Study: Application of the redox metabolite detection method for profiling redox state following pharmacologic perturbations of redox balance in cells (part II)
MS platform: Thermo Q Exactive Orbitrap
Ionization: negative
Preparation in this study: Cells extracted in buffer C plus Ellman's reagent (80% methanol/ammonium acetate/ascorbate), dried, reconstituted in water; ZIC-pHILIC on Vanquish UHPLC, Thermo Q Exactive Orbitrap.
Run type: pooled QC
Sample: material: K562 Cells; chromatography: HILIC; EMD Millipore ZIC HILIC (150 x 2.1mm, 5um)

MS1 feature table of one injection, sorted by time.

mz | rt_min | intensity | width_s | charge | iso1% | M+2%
245.013 | 8.92 | 6.0e4 | 13 | - | - | -
302.959 | 8.94 | 4.7e5 | 9 | - | - | -
140.984 | 8.96 | 6.1e5 | 13 | - | - | -
378.073 | 8.96 | 4.8e5 | 23 | - | - | -
130.015 | 8.96 | 4.4e5 | 19 | - | - | -
166.054 | 8.96 | 4.3e5 | 34 | - | - | -
396.096 | 8.96 | 4.0e5 | 14 | - | - | -
149.046 | 8.96 | 3.5e5 | 26 | - | - | -
302.038 | 8.96 | 3.3e5 | 5 | - | - | -
280.977 | 8.96 | 3.2e5 | 11 | - | - | -
396.084 | 8.96 | 2.3e5 | 11 | - | - | -
95.934 | 8.96 | 2.2e5 | 17 | - | - | -
194.046 | 8.96 | 2.1e5 | 11 | - | - | -
408.060 | 8.96 | 2.0e5 | 6 | - | - | -
378.086 | 8.96 | 1.9e5 | 14 | - | - | -
396.961 | 8.96 | 1.9e5 | 5 | - | - | -
426.938 | 8.96 | 1.8e5 | 5 | - | - | -
494.047 | 8.96 | 1.7e5 | 10 | - | - | -
384.051 | 8.96 | 1.6e5 | 16 | - | - | -
257.982 | 8.96 | 1.6e5 | 11 | - | - | -
153.017 | 8.96 | 1.4e5 | 13 | - | - | -
197.943 | 8.96 | 1.2e5 | 15 | - | - | -
287.010 | 8.96 | 1.2e5 | 11 | - | - | -
247.059 | 8.96 | 1.2e5 | 9 | - | - | -
177.092 | 8.96 | 1.1e5 | 24 | - | - | -
375.079 | 8.96 | 9.7e4 | 12 | - | - | -
269.088 | 8.96 | 9.5e4 | 13 | - | - | -
229.959 | 8.96 | 9.0e4 | 12 | - | - | -
238.128 | 8.96 | 8.8e4 | 6 | - | - | -
185.155 | 8.96 | 8.7e4 | 11 | - | - | -
331.046 | 8.96 | 8.5e4 | 15 | - | - | -
409.044 | 8.96 | 8.4e4 | 6 | - | - | -
381.074 | 8.96 | 8.2e4 | 9 | - | - | -
226.987 | 8.96 | 7.5e4 | 11 | - | - | -
247.004 | 8.96 | 7.3e4 | 12 | - | - | -
391.033 | 8.96 | 7.2e4 | 17 | - | - | -
291.993 | 8.96 | 6.8e4 | 6 | - | - | -
329.013 | 8.96 | 6.6e4 | 13 | - | - | -
427.127 | 8.96 | 6.5e4 | 11 | - | - | -
199.991 | 8.96 | 6.5e4 | 13 | - | - | -
293.011 | 8.96 | 6.4e4 | 6 | - | - | -
382.080 | 8.96 | 6.2e4 | 9 | - | - | -
277.974 | 8.96 | 6.1e4 | 4 | - | - | -
425.146 | 8.96 | 6.1e4 | 9 | - | - | -
350.023 | 8.96 | 5.9e4 | 11 | - | - | -
394.081 | 8.98 | 3.5e5 | 30 | - | - | -
321.095 | 8.98 | 8.5e4 | 9 | - | - | -
353.054 | 9.00 | 9.6e5 | 14 | - | - | -
359.120 | 9.00 | 5.9e5 | 13 | 1 | 15 | -
95.014 | 9.00 | 5.3e5 | 24 | - | - | -
383.986 | 9.00 | 3.9e5 | 11 | 1 | 18 | 12
297.039 | 9.00 | 3.1e5 | 12 | - | - | -
265.057 | 9.00 | 3.0e5 | 13 | - | - | -
139.979 | 9.00 | 2.7e5 | 9 | - | - | -
270.011 | 9.00 | 2.5e5 | 11 | - | - | -
353.073 | 9.00 | 2.3e5 | 14 | 1 | 24 | -
125.024 | 9.00 | 2.3e5 | 30 | - | - | -
435.079 | 9.00 | 2.2e5 | 16 | 1 | 7 | -
275.054 | 9.00 | 2.1e5 | 10 | - | - | -
115.040 | 9.00 | 2.0e5 | 32 | - | - | -
76.970 | 9.00 | 2.0e5 | 32 | - | - | -
547.169 | 9.00 | 1.8e5 | 10 | 1 | 10 | -
170.997 | 9.00 | 1.6e5 | 15 | - | - | -
339.200 | 9.00 | 1.6e5 | 14 | 1 | 8 | -
277.033 | 9.00 | 1.5e5 | 12 | - | - | -
181.992 | 9.00 | 1.5e5 | 24 | - | - | -
154.015 | 9.00 | 1.4e5 | 43 | - | - | -
130.999 | 9.00 | 1.4e5 | 15 | - | - | -
151.985 | 9.00 | 1.2e5 | 17 | - | - | -
311.912 | 9.00 | 1.2e5 | 7 | - | - | -
559.134 | 9.00 | 1.0e5 | 10 | - | - | -
291.072 | 9.00 | 9.8e4 | 21 | - | - | -
332.012 | 9.00 | 9.7e4 | 16 | - | - | -
127.999 | 9.00 | 9.4e4 | 11 | - | - | -
253.217 | 9.00 | 9.4e4 | 11 | - | - | -
97.030 | 9.00 | 9.3e4 | 13 | - | - | -
250.047 | 9.00 | 9.1e4 | 6 | - | - | -
243.028 | 9.00 | 8.6e4 | 9 | - | - | -
205.160 | 9.00 | 8.6e4 | 24 | - | - | -
297.153 | 9.00 | 8.1e4 | 9 | - | - | -
331.018 | 9.00 | 7.9e4 | 6 | - | - | -
229.083 | 9.00 | 7.9e4 | 17 | - | - | -
398.059 | 9.00 | 6.8e4 | 11 | - | - | -
422.231 | 9.00 | 6.7e4 | 9 | - | - | -
277.051 | 9.00 | 6.6e4 | 6 | - | - | -
226.002 | 9.00 | 6.6e4 | 9 | - | - | -
376.070 | 9.00 | 6.3e4 | 6 | - | - | -
233.043 | 9.00 | 6.3e4 | 6 | - | - | -
317.025 | 9.00 | 6.2e4 | 9 | - | - | -
448.020 | 9.00 | 6.1e4 | 11 | - | - | -
312.173 | 9.00 | 5.9e4 | 11 | - | - | -
309.916 | 9.02 | 6.6e5 | 10 | - | - | -
380.073 | 9.03 | 2.4e5 | 24 | - | - | -
335.062 | 9.03 | 1.6e5 | 13 | - | - | -
245.030 | 9.03 | 1.5e5 | 13 | - | - | -
141.017 | 9.03 | 1.4e5 | 13 | - | - | -
685.137 | 9.03 | 1.3e5 | 13 | 1 | 18 | -
256.236 | 9.03 | 1.1e5 | 8 | - | - | -
522.105 | 9.03 | 8.5e4 | 11 | - | - | -
487.048 | 9.03 | 6.4e4 | 9 | - | - | -
544.087 | 9.03 | 6.4e4 | 6 | - | - | -
377.073 | 9.03 | 6.1e4 | 6 | - | - | -
419.069 | 9.03 | 6.0e4 | 17 | - | - | -
354.058 | 9.05 | 1.3e5 | 12 | - | - | -
360.071 | 9.05 | 8.8e4 | 9 | - | - | -
181.029 | 9.07 | 6.7e5 | 13 | - | - | -
397.080 | 9.07 | 5.2e5 | 12 | - | - | -
842.172 | 9.07 | 4.3e5 | 9 | - | - | -
401.058 | 9.07 | 4.2e5 | 14 | 1 | 13 | -
395.969 | 9.07 | 2.8e5 | 13 | - | - | -
793.177 | 9.07 | 2.1e5 | 11 | - | - | -
169.014 | 9.07 | 1.9e5 | 13 | - | - | -
321.047 | 9.07 | 1.7e5 | 14 | - | - | -
185.112 | 9.07 | 1.6e5 | 26 | - | - | -
203.020 | 9.07 | 1.6e5 | 11 | - | - | -
342.060 | 9.07 | 1.5e5 | 9 | - | - | -
239.065 | 9.07 | 1.5e5 | 8 | - | - | -
347.026 | 9.07 | 1.4e5 | 19 | - | - | -
249.150 | 9.07 | 1.2e5 | 27 | - | - | -
254.016 | 9.07 | 1.2e5 | 9 | - | - | -
133.014 | 9.07 | 8.8e4 | 9 | - | - | -
250.145 | 9.07 | 7.9e4 | 6 | - | - | -
370.100 | 9.07 | 7.9e4 | 6 | - | - | -
227.053 | 9.07 | 6.9e4 | 6 | - | - | -
74.992 | 9.07 | 6.8e4 | 28 | - | - | -
431.105 | 9.07 | 6.6e4 | 9 | - | - | -
239.077 | 9.07 | 5.9e4 | 9 | - | - | -
288.076 | 9.09 | 7.5e5 | 8 | 1 | 7 | -
381.032 | 9.09 | 2.0e5 | 11 | 1 | 20 | -
663.152 | 9.09 | 1.6e5 | 10 | 1 | 19 | 23
562.037 | 9.09 | 7.8e4 | 9 | - | - | -
678.139 | 9.09 | 7.3e4 | 11 | 1 | 59 | -
337.089 | 9.10 | 1.1e6 | 5 | 1 | 13 | -
383.101 | 9.10 | 5.5e5 | 6 | 1 | 18 | -
227.104 | 9.10 | 3.2e5 | 12 | 1 | 12 | -
287.017 | 9.10 | 2.4e5 | 11 | - | - | -
231.099 | 9.10 | 2.3e5 | 12 | - | - | -
282.029 | 9.10 | 1.9e5 | 5 | - | - | -
241.012 | 9.10 | 1.6e5 | 6 | - | - | -
380.048 | 9.10 | 1.6e5 | 18 | - | - | -
313.062 | 9.10 | 1.6e5 | 13 | - | - | -
304.071 | 9.10 | 1.5e5 | 9 | - | - | -
523.099 | 9.10 | 1.4e5 | 7 | 1 | 41 | -
210.034 | 9.10 | 1.3e5 | 11 | - | - | -
93.035 | 9.10 | 1.3e5 | 30 | - | - | -
88.988 | 9.10 | 1.3e5 | 15 | - | - | -
235.170 | 9.10 | 1.2e5 | 13 | - | - | -
607.939 | 9.10 | 1.2e5 | 11 | - | - | -
662.605 | 9.10 | 1.1e5 | 9 | - | - | -
190.008 | 9.10 | 1.1e5 | 11 | - | - | -
393.084 | 9.10 | 1.1e5 | 30 | - | - | -
513.108 | 9.10 | 1.0e5 | 4 | - | - | -
134.047 | 9.10 | 1.0e5 | 11 | - | - | -
303.466 | 9.10 | 9.7e4 | 12 | - | - | -
316.017 | 9.10 | 9.6e4 | 8 | - | - | -
300.120 | 9.10 | 9.2e4 | 11 | - | - | -
385.147 | 9.10 | 8.8e4 | 4 | - | - | -
684.088 | 9.10 | 7.8e4 | 13 | 1 | 24 | -
395.085 | 9.10 | 7.8e4 | 9 | - | - | -
227.065 | 9.10 | 7.2e4 | 6 | - | - | -
623.726 | 9.10 | 7.0e4 | 11 | 2 | 92 | -
336.328 | 9.10 | 6.3e4 | 6 | - | - | -
275.089 | 9.12 | 3.8e5 | 6 | - | - | -
276.064 | 9.12 | 2.2e5 | 5 | - | - | -
639.115 | 9.12 | 1.7e5 | 7 | - | - | -
698.083 | 9.12 | 1.4e5 | 12 | 1 | 57 | -
402.166 | 9.12 | 7.1e4 | 11 | - | - | -
353.994 | 9.12 | 7.0e4 | 11 | - | - | -
167.044 | 9.14 | 1.0e6 | 9 | - | - | -
363.075 | 9.14 | 6.2e5 | 5 | 1 | 9 | -
313.113 | 9.14 | 6.0e5 | 6 | - | - | -
145.056 | 9.14 | 5.5e5 | 9 | - | - | -
292.059 | 9.14 | 4.5e5 | 5 | - | - | -
382.064 | 9.14 | 4.3e5 | 8 | 1 | 14 | -
73.570 | 9.14 | 3.4e5 | 11 | - | - | -
129.039 | 9.14 | 3.2e5 | 13 | - | - | -
316.035 | 9.14 | 3.1e5 | 9 | - | - | -
994.187 | 9.14 | 2.9e5 | 9 | - | - | -
87.045 | 9.14 | 2.7e5 | 30 | - | - | -
339.058 | 9.14 | 2.5e5 | 5 | - | - | -
73.568 | 9.14 | 2.3e5 | 11 | - | - | -
366.040 | 9.14 | 1.9e5 | 11 | - | - | -
235.122 | 9.14 | 1.8e5 | 11 | - | - | -
336.105 | 9.14 | 1.8e5 | 6 | - | - | -
305.051 | 9.14 | 1.7e5 | 5 | - | - | -
493.125 | 9.14 | 1.7e5 | 9 | - | - | -
459.170 | 9.14 | 1.5e5 | 6 | - | - | -
314.113 | 9.14 | 1.4e5 | 9 | - | - | -
118.015 | 9.14 | 1.4e5 | 6 | - | - | -
337.042 | 9.14 | 1.3e5 | 11 | - | - | -
257.078 | 9.14 | 1.2e5 | 6 | - | - | -
558.066 | 9.14 | 1.2e5 | 11 | - | - | -
576.032 | 9.14 | 1.1e5 | 11 | - | - | -
362.078 | 9.14 | 1.1e5 | 8 | - | - | -
254.078 | 9.14 | 1.1e5 | 13 | - | - | -
297.883 | 9.14 | 1.1e5 | 9 | - | - | -
102.056 | 9.14 | 1.1e5 | 9 | - | - | -
417.044 | 9.14 | 1.1e5 | 4 | - | - | -
506.097 | 9.14 | 1.0e5 | 13 | - | - | -
277.057 | 9.14 | 1.0e5 | 4 | - | - | -
395.065 | 9.14 | 9.8e4 | 9 | - | - | -
286.981 | 9.14 | 9.6e4 | 6 | - | - | -
387.079 | 9.14 | 9.2e4 | 6 | - | - | -
370.060 | 9.14 | 8.5e4 | 4 | - | - | -
298.024 | 9.14 | 7.7e4 | 6 | - | - | -
460.110 | 9.14 | 7.5e4 | 4 | - | - | -
356.151 | 9.14 | 7.2e4 | 6 | - | - | -
387.068 | 9.14 | 6.9e4 | 4 | - | - | -
373.088 | 9.14 | 6.8e4 | 9 | - | - | -
471.072 | 9.14 | 6.2e4 | 6 | - | - | -
375.038 | 9.16 | 4.1e5 | 6 | 1 | 21 | -
483.066 | 9.16 | 4.1e5 | 10 | 1 | 18 | -
478.069 | 9.16 | 2.1e5 | 9 | 1 | 7 | -
432.049 | 9.16 | 2.1e5 | 10 | - | - | -
341.073 | 9.16 | 1.1e5 | 9 | - | - | -
366.069 | 9.16 | 7.9e4 | 6 | - | - | -
146.059 | 9.17 | 8.2e5 | 11 | - | - | -
218.067 | 9.17 | 5.4e5 | 11 | - | - | -
109.041 | 9.17 | 4.4e5 | 11 | - | - | -
121.041 | 9.17 | 3.4e5 | 11 | - | - | -
101.061 | 9.17 | 2.4e5 | 34 | - | - | -
349.042 | 9.17 | 2.0e5 | 5 | - | - | -
101.072 | 9.17 | 2.0e5 | 9 | - | - | -
227.202 | 9.17 | 1.7e5 | 38 | - | - | -
254.034 | 9.17 | 1.6e5 | 5 | - | - | -
283.264 | 9.17 | 1.6e5 | 37 | - | - | -
313.101 | 9.17 | 1.0e5 | 4 | - | - | -
241.218 | 9.17 | 1.0e5 | 17 | - | - | -
390.049 | 9.17 | 9.8e4 | 9 | - | - | -
239.060 | 9.17 | 9.1e4 | 6 | - | - | -
305.065 | 9.17 | 8.9e4 | 11 | - | - | -
221.118 | 9.17 | 8.7e4 | 9 | - | - | -
399.096 | 9.17 | 8.2e4 | 6 | - | - | -
295.070 | 9.17 | 7.4e4 | 6 | - | - | -
343.077 | 9.19 | 4.5e5 | 8 | - | - | -
341.052 | 9.21 | 7.6e5 | 11 | 1 | 18 | -
220.179 | 9.21 | 3.0e5 | 37 | - | - | -
603.085 | 9.21 | 1.9e5 | 9 | - | - | -
339.201 | 9.21 | 1.4e5 | 6 | - | - | -
395.030 | 9.23 | 8.1e4 | 11 | - | - | -
624.069 | 9.25 | 4.5e5 | 12 | - | - | -
372.087 | 9.25 | 4.3e5 | 11 | - | - | -
251.018 | 9.25 | 4.2e5 | 6 | - | - | -
125.007 | 9.28 | 8.4e5 | 13 | - | - | -
369.057 | 9.28 | 3.4e5 | 14 | - | - | -
425.055 | 9.28 | 3.2e5 | 6 | - | - | -
335.096 | 9.28 | 2.6e5 | 6 | - | - | -
626.065 | 9.30 | 7.7e4 | 13 | 1 | 18 | -
646.052 | 9.30 | 6.2e4 | 17 | - | - | -
457.090 | 9.32 | 8.6e5 | 16 | - | - | -
114.020 | 9.32 | 6.9e5 | 11 | - | - | -
79.957 | 9.32 | 5.2e5 | 11 | - | - | -
234.992 | 9.32 | 5.0e5 | 6 | - | - | -
350.050 | 9.32 | 4.2e5 | 22 | - | - | -
382.064 | 9.32 | 4.0e5 | 6 | - | - | -
647.140 | 9.34 | 9.5e4 | 13 | 1 | 22 | -
396.007 | 9.34 | 7.0e4 | 19 | - | - | -
447.024 | 9.34 | 6.9e4 | 21 | - | - | -
86.001 | 9.35 | 6.8e5 | 19 | - | - | -
253.002 | 9.35 | 5.0e5 | 15 | - | - | -
458.082 | 9.35 | 3.9e5 | 23 | 1 | 7 | -
535.075 | 9.35 | 3.9e5 | 6 | - | - | -
521.034 | 9.37 | 1.4e5 | 19 | 1 | 9 | -
323.025 | 9.37 | 6.3e4 | 21 | - | - | -
514.019 | 9.39 | 5.6e5 | 6 | 1 | 4 | -
293.176 | 9.39 | 3.5e5 | 6 | - | - | -
289.032 | 9.39 | 3.0e5 | 6 | - | - | -
351.080 | 9.41 | 2.5e5 | 19 | 1 | 13 | -
161.046 | 9.42 | 9.4e5 | 13 | - | - | -
131.035 | 9.42 | 8.7e5 | 17 | - | - | -
157.014 | 9.42 | 7.4e5 | 15 | - | - | -
88.040 | 9.42 | 6.5e5 | 11 | - | - | -
373.028 | 9.42 | 6.4e5 | 11 | - | - | -
231.062 | 9.42 | 5.9e5 | 6 | - | - | -
565.037 | 9.42 | 5.3e5 | 13 | - | - | -
501.217 | 9.42 | 3.3e5 | 6 | - | - | -
549.058 | 9.46 | 8.4e5 | 16 | 1 | 53 | 7
315.013 | 9.46 | 7.9e5 | 10 | 1 | 2 | -
83.014 | 9.46 | 6.6e5 | 13 | - | - | -
393.014 | 9.46 | 6.3e5 | 6 | 1 | 4 | -
351.035 | 9.46 | 5.3e5 | 13 | - | - | -
432.674 | 9.46 | 3.2e5 | 6 | - | - | -
498.042 | 9.46 | 3.2e5 | 17 | - | - | -
603.084 | 9.48 | 3.6e5 | 13 | 1 | 10 | -
487.201 | 9.48 | 8.6e4 | 19 | 1 | 26 | -
520.036 | 9.48 | 6.9e4 | 13 | - | - | -
73.030 | 9.50 | 9.7e5 | 75 | - | - | -
386.066 | 9.50 | 4.2e5 | 14 | - | - | -
375.015 | 9.50 | 3.6e5 | 6 | - | - | -
225.100 | 9.50 | 3.5e5 | 6 | - | - | -
321.014 | 9.50 | 2.5e5 | 6 | - | - | -
685.138 | 9.51 | 5.9e4 | 9 | - | - | -
374.043 | 9.53 | 1.0e6 | 19 | - | - | -
197.007 | 9.53 | 7.5e5 | 9 | - | - | -
535.027 | 9.53 | 6.4e5 | 24 | 1 | 18 | 5
573.032 | 9.53 | 4.4e5 | 7 | 1 | 14 | -
261.073 | 9.53 | 4.0e5 | 6 | - | - | -
154.999 | 9.53 | 3.6e5 | 15 | - | - | -
478.069 | 9.53 | 3.1e5 | 11 | 1 | 9 | -
374.030 | 9.53 | 2.3e5 | 6 | - | - | -
663.153 | 9.53 | 2.1e5 | 6 | 1 | 12 | -
391.033 | 9.53 | 2.0e5 | 6 | 1 | 6 | -
389.014 | 9.53 | 2.0e5 | 15 | - | - | -
571.055 | 9.53 | 1.8e5 | 9 | 1 | 11 | -
395.021 | 9.53 | 1.5e5 | 6 | - | - | -
529.087 | 9.55 | 2.8e5 | 11 | 1 | 10 | -
207.015 | 9.57 | 5.8e5 | 11 | - | - | -
130.087 | 9.57 | 4.6e5 | 73 | - | - | -
117.019 | 9.57 | 4.3e5 | 9 | - | - | -
375.038 | 9.57 | 4.1e5 | 6 | - | - | -
234.992 | 9.57 | 2.1e5 | 6 | - | - | -
349.042 | 9.57 | 2.1e5 | 14 | - | - | -
229.959 | 9.57 | 2.0e5 | 13 | - | - | -
305.052 | 9.57 | 1.9e5 | 9 | - | - | -
313.062 | 9.57 | 1.5e5 | 6 | - | - | -
389.050 | 9.57 | 1.5e5 | 6 | - | - | -
563.986 | 9.57 | 1.1e5 | 11 | - | - | -
262.018 | 9.57 | 1.0e5 | 6 | - | - | -
483.106 | 9.59 | 2.9e5 | 11 | 1 | 11 | -
393.049 | 9.59 | 7.5e4 | 17 | 1 | 23 | -
309.019 | 9.60 | 5.1e5 | 14 | 1 | 17 | -
690.174 | 9.60 | 2.9e5 | 9 | 1 | 54 | 9
369.057 | 9.60 | 2.9e5 | 12 | - | - | -
397.131 | 9.60 | 2.6e5 | 7 | - | - | -
161.009 | 9.60 | 2.4e5 | 49 | - | - | -
233.155 | 9.60 | 1.9e5 | 6 | - | - | -
339.058 | 9.60 | 1.9e5 | 10 | - | - | -
295.885 | 9.60 | 1.3e5 | 6 | - | - | -
306.986 | 9.60 | 1.2e5 | 6 | - | - | -
337.042 | 9.60 | 1.2e5 | 9 | - | - | -
321.001 | 9.60 | 1.1e5 | 6 | - | - | -
412.063 | 9.60 | 1.0e5 | 9 | - | - | -
346.056 | 9.60 | 9.2e4 | 6 | - | - | -
306.057 | 9.60 | 7.3e4 | 4 | - | - | -
341.052 | 9.62 | 8.7e5 | 11 | 1 | 19 | -
396.999 | 9.62 | 5.0e5 | 11 | 1 | 15 | -
550.118 | 9.62 | 1.4e5 | 11 | - | - | -
91.022 | 9.64 | 7.4e5 | 47 | - | - | -
174.961 | 9.64 | 3.2e5 | 9 | - | - | -
573.148 | 9.64 | 2.6e5 | 6 | 1 | 22 | -
227.202 | 9.64 | 2.1e5 | 9 | - | - | -
264.161 | 9.64 | 1.6e5 | 6 | - | - | -
556.107 | 9.64 | 1.1e5 | 9 | - | - | -
580.066 | 9.64 | 1.1e5 | 9 | - | - | -
369.069 | 9.64 | 8.1e4 | 6 | - | - | -
241.218 | 9.64 | 7.7e4 | 6 | - | - | -
314.113 | 9.64 | 7.1e4 | 11 | - | - | -
364.991 | 9.64 | 7.0e4 | 9 | - | - | -
380.074 | 9.64 | 7.0e4 | 6 | - | - | -
323.062 | 9.64 | 7.0e4 | 9 | - | - | -
239.060 | 9.64 | 6.6e4 | 6 | - | - | -
138.020 | 9.67 | 7.6e5 | 21 | - | - | -
717.193 | 9.67 | 7.3e5 | 11 | - | - | -
218.036 | 9.67 | 5.4e5 | 15 | - | - | -
287.102 | 9.67 | 4.7e5 | 6 | 1 | 2 | -
257.091 | 9.67 | 4.5e5 | 8 | - | - | -
154.062 | 9.67 | 4.3e5 | 54 | - | - | -
307.074 | 9.67 | 4.0e5 | 13 | 1 | 3 | 2
123.993 | 9.67 | 3.8e5 | 15 | - | - | -
514.138 | 9.67 | 3.3e5 | 13 | 1 | 8 | -
900.260 | 9.67 | 3.3e5 | 9 | - | - | -
80.965 | 9.67 | 2.9e5 | 32 | - | - | -
185.969 | 9.67 | 2.7e5 | 21 | - | - | -
110.985 | 9.67 | 2.4e5 | 11 | - | - | -
196.073 | 9.67 | 2.0e5 | 11 | - | - | -
277.057 | 9.67 | 1.7e5 | 15 | - | - | -
115.040 | 9.67 | 1.5e5 | 26 | - | - | -
249.150 | 9.67 | 1.5e5 | 16 | - | - | -
244.072 | 9.67 | 1.5e5 | 13 | - | - | -
374.087 | 9.67 | 1.4e5 | 17 | - | - | -
245.039 | 9.67 | 1.2e5 | 6 | - | - | -
328.129 | 9.67 | 1.1e5 | 9 | - | - | -
353.010 | 9.67 | 1.0e5 | 6 | - | - | -
242.080 | 9.67 | 9.6e4 | 6 | - | - | -
460.901 | 9.67 | 9.2e4 | 6 | - | - | -
269.249 | 9.67 | 8.3e4 | 6 | - | - | -
282.075 | 9.67 | 7.7e4 | 6 | - | - | -
490.140 | 9.67 | 7.7e4 | 6 | - | - | -
222.039 | 9.67 | 7.3e4 | 6 | - | - | -
297.883 | 9.67 | 7.1e4 | 6 | - | - | -
337.129 | 9.67 | 7.0e4 | 6 | - | - | -
278.047 | 9.67 | 7.0e4 | 6 | - | - | -
265.020 | 9.67 | 6.6e4 | 6 | - | - | -
681.219 | 9.67 | 6.6e4 | 9 | - | - | -
238.128 | 9.67 | 6.4e4 | 6 | - | - | -
688.214 | 9.69 | 6.8e5 | 9 | 1 | 19 | 4
365.126 | 9.69 | 6.4e5 | 10 | 1 | 14 | -
337.094 | 9.69 | 3.9e5 | 10 | 1 | 3 | -
505.145 | 9.71 | 6.0e5 | 8 | 1 | 15 | -
397.116 | 9.71 | 5.9e5 | 9 | 1 | 14 | -
351.094 | 9.71 | 4.4e5 | 10 | - | - | -
226.049 | 9.71 | 4.3e5 | 13 | - | - | -
147.043 | 9.71 | 3.9e5 | 11 | - | - | -
724.227 | 9.71 | 3.1e5 | 11 | - | - | -
200.069 | 9.71 | 3.1e5 | 11 | - | - | -
306.051 | 9.71 | 2.8e5 | 6 | - | - | -
228.064 | 9.71 | 2.5e5 | 9 | - | - | -
213.017 | 9.71 | 2.1e5 | 13 | - | - | -
445.092 | 9.71 | 1.9e5 | 9 | - | - | -
245.056 | 9.71 | 1.6e5 | 6 | - | - | -
